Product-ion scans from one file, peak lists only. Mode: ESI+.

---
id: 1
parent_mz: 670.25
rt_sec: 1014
m_z: [347.1909,422.2608,498.2750,509.2496,527.2453,540.3626,549.1488,572.5330,573.3129,573.9379,586.4948,588.1783,595.4182,609.1916,610.3034,623.1706,625.0881,630.2509,631.6129,632.3292,633.0344,639.2950,646.0410,646.9625,651.2191,652.2572,653.4529,654.7034]
int: [3210,1323,3721,9468,1219,1750,1917,3623,6211,1555,1517,3137,4741,1766,1528,1553,2344,3513,1497,1335,1216,1984,10000,1624,6938,6875,2815,1559]

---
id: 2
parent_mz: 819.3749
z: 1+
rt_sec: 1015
m_z: [315.2299,413.2933,476.2564,477.1685,527.3037,596.3044,632.2085,638.3732,687.2834,690.4743,699.4130,703.3606,704.3563,705.3490,744.2167,757.6365,758.3317,759.2357,771.8851,772.8621,774.1959,775.3877,782.2693,783.2494,789.1040,800.3079,801.3217,802.2599]
int: [10000,1658,1545,1580,9907,1550,1187,1207,1123,963,1385,1109,1841,1429,962,1212,1138,1129,1120,1498,2605,3225,1288,1705,984,6973,8823,3733]

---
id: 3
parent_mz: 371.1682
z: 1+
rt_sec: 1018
m_z: [199.1229,205.2221,207.9925,211.1830,220.1116,226.2284,240.1733,243.1234,254.1601,258.9451,280.2457,282.2976,291.2128,302.1915,304.1000,305.9444,322.9861,324.2032,325.7449,329.3659,334.3706,335.3451,336.1981,341.1898,352.1281,353.2613,354.2271,355.3930]
int: [1611,378,418,218,844,273,1161,219,10000,334,259,261,369,254,293,215,245,240,587,220,362,519,356,233,1665,6572,1368,345]

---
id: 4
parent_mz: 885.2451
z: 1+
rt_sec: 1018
m_z: [380.2761,527.3474,542.1782,543.1971,641.4465,654.4073,658.4174,713.5267,719.1591,722.5748,750.3689,753.3958,755.5067,756.3623,764.1327,765.0704,769.5399,770.4603,810.9092,838.1339,839.2279,840.3873,841.3658,847.9103,865.6360,866.4169,867.3627,868.4572]
int: [2175,1624,3391,9136,1218,2013,1577,1254,1431,1205,1610,1187,2502,1472,1198,1191,1710,1367,1192,2365,1608,2374,2629,1863,6011,7695,10000,5928]

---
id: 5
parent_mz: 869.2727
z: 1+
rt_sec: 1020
m_z: [475.3851,527.3762,543.4380,546.2770,640.7051,655.6937,667.3417,688.2714,689.5410,691.1234,704.8456,705.4824,706.2329,707.2403,745.9154,754.5565,784.0818,784.9877,796.5021,804.1814,808.1696,809.0575,824.4095,825.4681,826.4597,850.3229,851.3000,852.2782]
int: [684,10000,1215,626,635,1035,994,1675,1103,748,871,904,1658,700,612,1467,881,581,656,624,6733,1675,789,933,1433,2917,950,1716]

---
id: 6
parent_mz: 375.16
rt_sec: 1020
m_z: [211.2576,227.1935,228.2206,242.2282,243.1970,246.2587,254.1539,257.1885,259.2463,260.1097,262.1140,285.2581,293.3300,303.2778,306.0551,314.3547,315.2518,316.2740,328.2086,329.2234,330.2867,338.3659,339.2341,346.2480,356.2298,357.1928,358.2068,365.3127]
int: [691,1147,1359,1270,1028,1272,1282,790,878,822,723,2065,795,695,1581,908,716,1030,1067,1434,2104,867,944,701,10000,7817,2368,3271]

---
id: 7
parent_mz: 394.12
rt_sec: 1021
m_z: [174.1493,175.1884,207.1293,226.1149,242.1080,246.0781,247.1321,258.1971,281.2105,304.2382,305.2660,306.2296,309.3505,328.8517,333.1916,334.2144,335.3508,337.2239,348.1379,349.3264,350.2520,351.1263,358.2497,364.2927,375.2222,376.2543,377.1968,385.4597]
int: [10000,1635,869,1018,5635,1611,931,1054,787,878,2290,956,884,1077,809,837,775,1122,844,1038,1810,775,1025,1375,4158,9316,1915,2183]

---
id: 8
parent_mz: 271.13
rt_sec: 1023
m_z: [165.1824,182.1397,200.0741,207.1015,211.1807,225.1438,227.0939,253.2122,254.2276]
int: [573,10000,6465,659,659,609,2175,1189,239]

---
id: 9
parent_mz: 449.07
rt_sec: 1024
m_z: [163.1175,223.0257,283.0345,329.2094,342.9323,365.2531,381.0966,403.0622,430.2956,431.2660,432.3029]
int: [549,7471,211,202,226,915,4900,10000,421,453,284]

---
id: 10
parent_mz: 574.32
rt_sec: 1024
m_z: [230.1771,347.3714,348.3325,411.3762,412.2261,426.3580,441.1598,442.2601,445.3008,453.2639,454.1560,455.2534,458.2840,483.3998,511.1816,512.2004,513.0617,515.2157,527.2354,529.3190,530.3503,530.9733,543.3403,544.4038,555.2809,556.2415,557.2124,564.3169]
int: [1182,1678,1515,1171,1311,1187,1998,1484,1835,1578,1171,957,2234,991,1163,1549,1196,1644,1497,2177,1626,1080,1042,964,10000,6577,3379,1176]

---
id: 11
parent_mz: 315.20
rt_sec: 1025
m_z: [140.1204,185.2064,196.1278,199.1361,208.1677,212.1404,225.1960,227.1250,244.1651,254.1476,267.1856,269.2327,271.2120,272.1620,278.1802,279.2148,280.2503,296.1691,297.2084,298.2414]
int: [334,307,1141,222,6519,205,213,318,265,234,1620,282,278,223,1422,1061,230,4600,10000,1037]

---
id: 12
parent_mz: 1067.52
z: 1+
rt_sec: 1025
m_z: [595.4052,623.3182,699.5196,744.4775,813.5868,841.4938,894.6215,910.7043,937.8698,938.5955,952.5548,979.7697,993.6965,995.6090,1005.5242,1006.6036,1009.8020,1021.5558,1022.5807,1023.5554,1024.6639,1031.4076,1037.5719,1039.5289,1040.6785,1049.4967,1050.5193,1051.6165]
int: [247,220,431,438,365,775,865,306,283,1438,267,203,227,514,478,373,262,530,1372,5195,815,231,945,10000,1654,4224,2854,371]

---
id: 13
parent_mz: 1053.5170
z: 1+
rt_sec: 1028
m_z: [685.4569,730.4569,731.5098,799.5233,827.4479,848.3719,865.2776,880.5485,923.4761,924.5157,925.5082,965.4800,981.5358,991.5385,992.4913,1007.5713,1008.6820,1009.5610,1010.5728,1018.7313,1023.6003,1024.8385,1025.5978,1026.6040,1034.3707,1035.5948,1036.5243,1037.6270]
int: [531,649,412,530,913,464,338,516,341,1813,454,476,773,1011,482,455,2549,6128,2883,476,1583,1576,10000,4854,362,5122,3960,786]

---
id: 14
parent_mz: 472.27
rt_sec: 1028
m_z: [225.1584,280.8223,301.2488,305.9195,309.1506,310.1873,317.3286,324.3538,331.3542,343.1890,351.2529,356.2749,358.2494,372.0988,381.1366,382.1792,411.1677,412.1886,427.2322,428.1924,435.2866,436.3018,441.2348,442.3336,453.1986,454.1985,455.2728,462.3423]
int: [798,704,840,870,602,1246,517,616,479,657,713,803,1179,492,478,493,1166,531,696,959,1506,655,493,651,10000,4910,1371,1371]

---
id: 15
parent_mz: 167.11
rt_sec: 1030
m_z: [86.1212,120.0954,149.0845,158.1270]
int: [1909,10000,660,3162]

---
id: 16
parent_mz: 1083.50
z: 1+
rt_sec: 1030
m_z: [639.3099,760.4404,829.4767,857.3026,858.2478,910.5546,911.5144,953.4573,954.4867,955.6322,1011.6188,1012.7025,1021.5413,1022.4839,1023.5300,1037.7205,1038.5360,1039.5424,1040.5139,1048.5715,1053.5145,1054.6552,1055.5668,1056.6194,1064.6486,1065.5272,1066.5316,1067.4369]
int: [336,524,396,552,481,894,350,542,1501,919,515,415,458,513,464,755,1860,7266,3945,462,1448,2783,10000,7412,947,3645,5166,1758]

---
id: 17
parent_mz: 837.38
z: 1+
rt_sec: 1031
m_z: [331.0883,332.2499,333.1910,494.2216,495.0488,592.4033,609.5182,656.3739,671.0948,674.4001,675.2622,690.3547,707.4400,710.9398,716.4948,718.2625,721.3381,722.4893,762.4945,776.1368,777.2599,792.2936,793.4883,800.4191,801.3661,818.3270,819.3215,820.3007]
int: [3130,3621,4292,2297,1614,1329,1281,1504,1820,1304,1943,1675,1304,1229,1588,1229,1321,2644,1190,1309,1431,2532,2859,1918,1997,8008,10000,5845]

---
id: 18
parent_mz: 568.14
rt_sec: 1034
m_z: [226.0392,345.1128,347.2079,365.2064,387.0679,405.2421,406.3322,407.1322,437.3405,438.2468,447.2103,448.2795,451.2116,452.3334,453.3814,454.1969,507.1589,509.3196,523.0389,524.2046,525.1379,530.9927,537.2697,538.4221,549.2560,550.3735,551.3147,558.6351]
int: [7173,1959,2458,2050,2595,2676,2305,2732,3171,2253,1956,2898,2017,2852,3286,3645,3279,6567,5742,2098,2573,2308,1899,2021,10000,7178,6807,2520]

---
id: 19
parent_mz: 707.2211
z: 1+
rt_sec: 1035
m_z: [365.0814,366.3147,367.0969,464.4875,465.2326,486.0205,543.1768,547.5145,579.3329,580.3168,589.2278,591.2955,592.8532,594.2623,595.3309,608.5269,635.0873,636.1226,648.2238,662.1187,664.1580,665.2455,672.3619,689.8110,690.4248,691.3961,692.3354,699.8407]
int: [9858,8262,1583,1677,4124,1564,1721,1345,3057,1973,2188,1550,2172,3892,2131,1283,1301,1316,2137,1323,3374,1572,1805,1958,10000,3938,5854,2004]

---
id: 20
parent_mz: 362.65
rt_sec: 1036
m_z: [200.2475,225.9299,231.1376,231.9957,232.8919,242.2321,249.2229,250.2496,272.3015,273.1808,284.1779,285.2679,288.1316,289.2770,291.1747,299.2897,299.9918,302.1053,303.1381,305.1791,317.2816,318.1790,319.2207,326.1320,332.2841,344.2271,345.1920,353.0943]
int: [1309,2147,1252,796,898,1332,1715,2269,1222,1682,922,1085,1216,826,818,1208,1263,2196,1849,1082,1426,2253,1732,1165,2996,10000,8232,2008]

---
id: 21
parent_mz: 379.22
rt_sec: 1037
m_z: [155.9621,159.0985,207.1799,226.1536,242.1322,243.1785,244.0994,261.1323,263.2797,265.1405,277.2404,281.3410,289.1618,290.2034,306.2725,316.3364,318.3676,320.2897,321.2635,332.0977,333.0774,334.2216,342.7137,348.3376,360.1891,361.1630,362.3007,370.2398]
int: [443,446,338,464,10000,396,343,472,538,343,587,517,577,852,351,466,726,527,446,362,593,1221,430,586,4397,2462,1934,487]

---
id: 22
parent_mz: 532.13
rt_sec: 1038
m_z: [351.2923,366.4037,367.3568,369.1941,384.2576,385.0995,395.0322,400.4294,401.3619,402.2795,403.2954,411.1016,412.2233,417.3270,441.1556,442.2010,447.1187,471.1288,472.2334,473.2655,485.0715,487.2274,495.1770,496.1816,513.2665,514.2509,515.3628,522.2182]
int: [979,877,1266,1166,1193,1161,945,1963,3149,831,2910,5513,1119,1147,860,1392,1285,3701,1105,1156,1440,1542,1593,1362,10000,7222,1823,2527]

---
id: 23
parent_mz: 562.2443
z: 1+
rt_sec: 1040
m_z: [219.2596,220.1984,340.1892,347.2480,380.4231,399.2096,428.1449,429.1237,430.1958,432.2209,433.1611,441.1983,442.1444,445.9232,448.4708,461.1658,471.1700,487.0231,488.4603,489.2630,499.4500,517.3447,518.4454,531.1777,543.2668,544.2048,545.2692,552.2867]
int: [2279,1405,2686,1423,1887,1545,1588,1943,1846,2189,1760,1519,1968,1637,3303,1490,1338,1580,1794,1665,1613,2156,2327,1906,10000,6006,3298,1608]

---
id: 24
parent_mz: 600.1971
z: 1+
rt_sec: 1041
m_z: [257.1212,301.1151,413.2068,437.2820,439.2504,445.1087,468.4222,470.3498,471.3424,482.5016,484.3186,485.4019,486.2383,509.0069,524.9116,527.2189,539.4960,541.2755,543.2286,552.9397,555.1901,556.1642,563.4033,569.1778,581.2480,582.2681,583.1578,590.2993]
int: [1567,2384,1147,2651,1561,1664,1660,1138,1622,1085,1412,1350,1700,1138,1749,2573,1349,1461,2040,1218,2200,1383,1927,1292,10000,6484,1622,1815]

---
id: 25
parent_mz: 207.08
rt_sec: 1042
m_z: [123.0632,135.0768,137.1334,146.1358,147.0107,160.0002,166.1381,169.9159,179.2236,180.1814,186.0296,188.1736,189.1151,190.1959,198.0738]
int: [2932,552,403,641,709,284,429,277,430,1957,269,1285,10000,2205,387]

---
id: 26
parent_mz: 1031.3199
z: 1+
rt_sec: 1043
m_z: [526.1708,527.2709,589.2666,736.4890,747.6711,784.3613,802.6815,850.1815,868.4885,869.4135,872.6917,883.4054,886.4163,887.6451,910.7914,970.1310,971.2123,972.2025,978.4601,986.4283,987.3835,995.4619,997.4423,1000.5349,1001.6248,1012.2996,1013.4780,1014.5491]
int: [898,10000,626,1150,462,427,447,1362,2274,848,424,522,565,570,713,2859,1848,629,602,1349,511,2299,1414,442,3027,1903,4651,2025]

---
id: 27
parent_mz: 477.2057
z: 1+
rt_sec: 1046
m_z: [226.2481,278.2159,305.2443,314.1043,315.3102,316.1765,329.1788,345.3560,347.1376,348.1973,356.2410,361.2698,362.2446,369.3251,387.2052,405.3006,417.1123,418.2155,420.2625,432.2700,433.2368,440.2822,447.3360,458.2213,459.1965,460.3269,467.1773,468.0135]
int: [1376,676,666,2256,831,1326,1028,955,961,932,1608,870,670,759,10000,1389,756,1008,824,1624,1102,754,933,8740,6934,971,1458,1378]

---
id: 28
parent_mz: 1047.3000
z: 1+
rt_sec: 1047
m_z: [542.4028,543.2305,747.5486,753.2964,785.0751,885.3627,886.2009,914.9127,917.3290,933.7107,972.3105,973.4628,974.3251,998.4944,999.5022,1000.4812,1001.7321,1003.3102,1010.5042,1011.6497,1012.7018,1016.5128,1017.5264,1018.6854,1024.0563,1028.4606,1029.3857,1030.3541]
int: [1086,5845,956,856,707,1335,1008,740,858,773,721,1929,747,1685,3040,961,1472,7905,3494,2759,4160,2673,10000,1553,1086,4780,8691,3787]

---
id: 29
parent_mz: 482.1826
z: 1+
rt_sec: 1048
m_z: [319.1478,320.1414,321.1467,335.1432,350.3885,351.1675,361.1616,363.1643,365.1516,366.2593,367.1952,368.2862,383.2104,391.2347,407.2307,413.1903,421.1915,423.0679,437.2535,438.3434,445.4321,451.3592,452.2945,463.2235,464.1948,465.2857,472.1552,472.7854]
int: [3145,1387,1111,1080,1299,831,1947,818,909,817,1477,1353,1417,1144,1014,991,1439,1163,2573,2185,809,829,1168,10000,7275,2352,848,957]

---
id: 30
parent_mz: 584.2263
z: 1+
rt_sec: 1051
m_z: [241.1030,242.1510,259.2886,421.2436,422.1578,437.2622,454.3280,455.3111,463.3036,464.4025,468.2304,469.3857,470.3585,471.3385,484.2354,509.2666,523.4398,525.2351,527.3013,539.3858,540.4419,547.2614,548.2175,553.1284,554.2926,565.2761,566.2815,567.2686]
int: [1091,1871,947,2157,1547,1025,1142,1946,1720,938,2098,2382,3037,2268,1075,1035,1290,1002,1192,2258,1454,966,930,1700,1069,10000,9717,2014]

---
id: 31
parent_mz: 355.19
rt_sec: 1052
m_z: [165.1808,183.0137,195.2100,218.1774,224.2715,231.1555,248.2223,249.2474,266.2858,289.2748,319.1965,337.1632,338.2252]
int: [690,1625,518,388,2057,261,623,221,872,827,3269,10000,291]

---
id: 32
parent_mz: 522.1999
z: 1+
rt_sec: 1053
m_z: [179.1661,331.2131,360.3882,364.9182,374.3445,393.2056,404.4951,406.4802,408.3655,409.3539,432.2286,437.3351,452.9965,460.3411,461.1987,467.5199,474.1940,477.2036,478.3058,486.2483,491.1689,492.3174,503.2236,504.2372,505.3134,512.0222,512.8265,513.5812]
int: [2498,1240,1064,1302,1201,1117,1111,1007,1110,1776,1073,1504,891,1041,993,907,1071,2109,2122,1094,1309,1096,10000,5811,2130,6445,2205,1064]

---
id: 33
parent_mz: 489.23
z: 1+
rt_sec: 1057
m_z: [174.1557,197.0016,323.2063,326.3741,341.1927,342.2496,357.3225,359.2340,360.2009,368.3560,371.2061,373.2599,374.1951,375.2716,386.3992,397.3703,399.2183,428.1562,429.1793,430.2484,444.3173,445.3104,452.1740,453.1831,470.2438,471.2564,472.3002,479.4451]
int: [1477,748,1103,932,1213,667,991,795,1007,1263,1047,950,876,1193,815,676,1176,781,1497,870,1670,1102,1481,868,10000,6016,1561,875]

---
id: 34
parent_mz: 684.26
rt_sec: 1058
m_z: [453.1375,483.0238,492.0858,527.1992,528.0713,549.7769,554.3298,555.3433,565.2760,568.3238,569.3220,570.2071,595.2756,609.2264,610.0930,622.4412,624.5519,625.4705,626.2924,637.0375,638.4083,639.2373,640.4736,648.2615,665.3627,666.4299,667.3606,674.3386]
int: [1711,1497,1213,1862,1294,1581,2443,1262,1545,2771,1254,1583,1378,1508,2549,2000,1884,1407,1248,1361,1405,3696,2773,1410,10000,6436,3447,1462]

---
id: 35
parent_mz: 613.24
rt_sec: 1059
m_z: [368.2805,450.2850,451.2989,465.4049,480.2856,481.2961,483.3951,497.3209,498.3093,499.3766,500.3002,523.0027,528.3293,529.6555,538.2137,539.2413,566.1952,568.2519,569.3792,576.0650,577.4342,582.4169,583.2453,594.3067,595.3167,596.3752,603.2158,603.9194]
int: [953,1157,1228,949,927,1117,1488,2007,1168,1030,961,953,2443,1038,1373,829,961,1803,839,848,886,2189,1208,10000,4607,1652,1836,963]

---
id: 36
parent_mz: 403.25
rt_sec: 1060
m_z: [140.1679,141.1665,241.1757,267.2195,271.1887,272.1795,274.1957,282.2119,285.2609,286.3290,288.2431,290.1616,303.2898,305.1790,312.1243,313.1641,314.1246,343.1694,344.3080,358.1972,359.2013,366.1400,367.2104,372.2448,384.2426,385.2346,386.2565,394.4809]
int: [1078,598,826,834,560,837,731,562,1547,795,847,692,751,696,624,782,554,713,1051,859,770,763,1285,876,10000,6738,1532,623]

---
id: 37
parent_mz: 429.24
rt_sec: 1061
m_z: [140.1578,159.0362,209.1130,210.2238,226.1367,242.0926,264.1686,282.2568,298.1725,311.2363,314.2385,340.2440,341.3168,354.3007,355.2211,356.2861,371.1707,383.1710,384.2159,386.2306,393.3568,410.2130,411.2111,412.3102,413.2000,419.0905,419.9895,420.9131]
int: [1754,928,1149,3916,1359,2573,1027,1132,1096,1024,912,2141,1390,2014,2087,1263,3506,1434,1527,1157,1146,10000,9399,3105,1696,1008,1724,1676]

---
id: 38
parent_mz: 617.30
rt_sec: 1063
m_z: [356.2545,430.3141,454.3062,455.2204,469.3246,476.4544,485.2018,487.3111,496.3293,497.2165,497.9724,499.4039,501.2004,503.4218,517.2330,542.2095,543.2065,556.1659,557.2683,558.2234,572.2153,573.2598,580.2270,581.3185,598.2470,599.2662,600.3410,607.3507]
int: [1263,1143,1429,1492,1627,1100,1164,1770,1591,1122,1292,1111,3220,1368,1102,1169,1544,2847,1201,1493,3657,1429,1696,1342,10000,5845,2952,1517]

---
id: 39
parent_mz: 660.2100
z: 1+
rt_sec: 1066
m_z: [317.2600,479.5794,494.4169,497.2060,508.1200,511.3571,512.3555,528.5117,530.4498,531.3955,543.1540,544.3297,545.3857,546.1134,571.3226,575.4921,585.3672,597.3614,599.1840,612.9484,615.2949,616.2263,617.3324,623.1825,624.3887,641.2807,642.2839,643.4489]
int: [1855,1158,1334,1714,870,886,1941,1669,1088,1511,1201,2769,1070,864,867,992,1034,1492,897,1335,2676,974,1008,1033,1234,10000,8970,1898]

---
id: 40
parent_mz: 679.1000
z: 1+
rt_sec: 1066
m_z: [365.2534,397.4633,426.2776,507.1721,509.1396,516.2139,517.3431,518.4288,527.2031,548.4347,549.3229,563.2595,588.1116,603.2193,604.2067,617.7805,619.1884,620.2153,633.0932,634.2646,635.2919,636.2007,642.2252,648.4352,659.4523,660.2899,661.2407,662.3627]
int: [3042,1907,1688,1985,1727,1866,1741,2700,2020,3306,2404,2576,2172,1807,1908,2268,2460,2155,2112,4192,2583,2213,1742,2361,2546,10000,4333,2688]

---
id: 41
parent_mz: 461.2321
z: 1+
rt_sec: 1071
m_z: [231.9765,242.0980,298.2637,299.2036,311.0475,330.0817,333.3399,340.1591,343.2603,345.2488,346.2838,347.2753,373.9840,383.2458,401.2550,403.4395,416.1964,417.2239,419.1339,424.2474,425.2651,430.2206,442.2094,443.1865,444.2480,445.5267,451.2428,452.4247]
int: [720,10000,436,510,392,454,518,954,931,743,1045,504,570,505,852,413,923,417,568,586,872,445,2529,3586,656,415,960,655]

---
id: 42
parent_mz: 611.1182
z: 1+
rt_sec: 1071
m_z: [268.1067,366.1472,367.0471,382.2893,445.1364,446.3575,448.3880,449.3083,479.1701,481.2404,490.1772,495.2950,496.3330,497.2322,509.2156,526.8165,543.2229,552.2436,564.5035,566.3652,567.3143,574.2452,575.3555,582.2299,592.2845,593.3485,594.3778,601.0785]
int: [1892,3711,3474,1661,1810,1239,2363,1681,1191,1455,1442,2433,2108,2136,1567,2029,1199,1394,1357,2783,2159,1248,1362,1241,8071,10000,2966,1816]

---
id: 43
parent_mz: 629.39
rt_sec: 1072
m_z: [400.2347,425.2065,463.2797,466.1368,467.3305,499.3572,500.3892,508.1676,509.2052,513.2189,514.3433,515.4028,516.2648,527.1706,538.1030,554.3031,569.2407,570.2676,584.3069,585.4398,592.3608,593.3248,598.3769,600.1462,610.2283,611.2756,612.2365,620.2159]
int: [798,797,767,854,2362,1440,1121,897,1764,2539,2035,900,800,1141,886,867,3411,877,2174,1208,1094,1213,793,784,10000,7280,1342,1151]

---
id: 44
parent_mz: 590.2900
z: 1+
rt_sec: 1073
m_z: [267.1067,418.2002,429.2552,431.3197,435.2125,442.2944,458.3025,461.1952,470.1188,474.3832,475.2576,476.3812,500.2019,501.1524,527.3999,529.2286,530.1641,531.1409,544.4257,545.4392,546.3259,547.2422,554.4762,560.0344,571.2746,572.2415,573.3228,580.7111]
int: [1644,1239,1476,962,1072,1818,1033,1704,1193,3728,1616,1459,993,1281,1195,1467,1158,1044,984,2056,1287,1389,1302,970,10000,7505,3464,1592]

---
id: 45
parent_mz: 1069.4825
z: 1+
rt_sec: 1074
m_z: [700.2611,701.4854,746.3750,843.4310,844.4525,896.5911,939.6060,940.5027,941.5245,981.8175,982.7051,996.3488,997.4408,1007.4803,1008.4359,1023.7626,1024.5872,1025.4999,1026.4487,1038.6833,1039.5759,1040.5896,1041.5104,1042.5400,1050.5708,1051.5312,1052.4718,1053.4814]
int: [547,558,486,547,429,579,1077,1626,816,412,625,642,727,656,507,1113,3362,6289,2693,926,1447,5430,10000,4446,2961,5825,3936,1228]

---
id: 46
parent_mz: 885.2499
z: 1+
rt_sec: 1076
m_z: [543.1525,544.1922,545.2106,616.0543,643.1888,658.3936,724.3866,738.2670,739.2130,740.3282,753.0103,756.6534,757.3519,758.4388,767.2302,770.4332,771.3302,772.2684,825.5775,841.0980,842.2793,844.6793,850.3397,851.5931,867.3998,868.3910,869.3694,870.4033]
int: [6055,9570,1395,1265,1039,1630,1290,1442,1401,1428,1171,1120,1360,1256,1726,1183,1201,1793,1550,1041,1929,1124,1187,1477,2612,9824,10000,4590]

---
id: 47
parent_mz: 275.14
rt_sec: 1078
m_z: [118.1473,129.1445,156.1360,157.0497,158.1367,167.1984,185.1361,186.1028,187.0850,191.0370,199.0981,203.0672,204.2324,206.0804,207.0719,214.0104,215.1878,228.2667,229.1750,230.2442,238.0908,239.2168,256.1625,257.1831,258.2246,259.3039,265.1428,265.8430]
int: [3926,1071,8853,6362,10000,1385,831,5718,1290,3340,1047,1853,781,909,2488,1067,1252,3694,2529,1223,2751,1487,5098,6343,3679,6572,3215,1826]

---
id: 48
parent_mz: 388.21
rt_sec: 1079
m_z: [226.1392,242.1734,257.1577,270.2613,271.2757,272.3163,274.1303,288.3205,289.2659,298.1535,299.1074,300.1221,304.1612,316.3259,320.1772,331.2088,343.2870,344.1588,345.1439,352.2122,358.1264,369.1853,370.1888,371.2343,372.2253,378.2046,379.1293,380.0876]
int: [511,1665,399,2957,1605,426,448,421,400,457,947,612,453,450,465,526,562,675,467,827,399,3679,10000,1450,515,751,1058,401]

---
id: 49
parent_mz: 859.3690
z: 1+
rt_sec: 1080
m_z: [354.1588,355.2552,516.2332,527.3842,577.3905,591.2772,592.2740,615.3690,629.5123,687.4791,689.3046,690.4091,711.2761,712.2815,739.2776,743.3879,744.3750,774.1141,798.5891,813.1063,814.4806,815.4647,816.3209,840.3387,841.3652,842.2665,842.9524,849.8677]
int: [2345,7021,4509,6621,1398,2898,1646,1613,1409,3245,4883,1991,2343,1572,2024,1709,1715,1935,1544,1749,3796,3191,2156,8394,10000,6128,1338,1837]

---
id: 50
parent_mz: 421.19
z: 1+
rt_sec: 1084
m_z: [246.1119,258.2260,259.2663,283.1860,287.1120,303.3400,304.2041,305.1326,306.1880,308.2816,321.1637,326.2344,333.2199,334.0829,336.1663,347.1932,351.9761,360.1482,376.2675,377.1878,384.2035,385.2740,390.2189,402.1679,403.1866,404.1471,411.4295,412.3869]
int: [880,1035,2158,909,3682,1359,1332,1439,928,880,1023,1099,1511,908,869,1663,1268,901,4866,1506,1606,1396,3647,10000,7129,1973,3101,1249]

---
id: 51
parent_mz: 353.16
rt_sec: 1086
m_z: [183.1003,191.1361,202.0916,221.1658,226.1726,232.0819,239.1969,253.2125,254.1617,262.1469,263.1622,280.1476,281.1807,292.1468,293.1897,306.3130,307.1570,308.1766,309.1727,310.3150,316.1771,317.2590,322.2485,323.1141,324.2715,334.2096,335.2149,336.2927]
int: [1185,654,528,936,863,1350,1127,1356,499,1874,1847,506,1302,2104,574,1118,1063,1774,519,572,1082,715,1189,564,729,10000,7954,1580]

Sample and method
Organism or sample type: Bacillus
MS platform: LTQ FT
Preparation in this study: Bacterial colonies on agar sampled directly by nanospray desorption electrospray ionisation (nanoDESI) MS/MS on an LTQ FT instrument.
Material: bacterial colony
Method: nanoDESI LTQ FT
Title: MS/MS networking guided analysis of molecule and gene cluster families - Figure 1
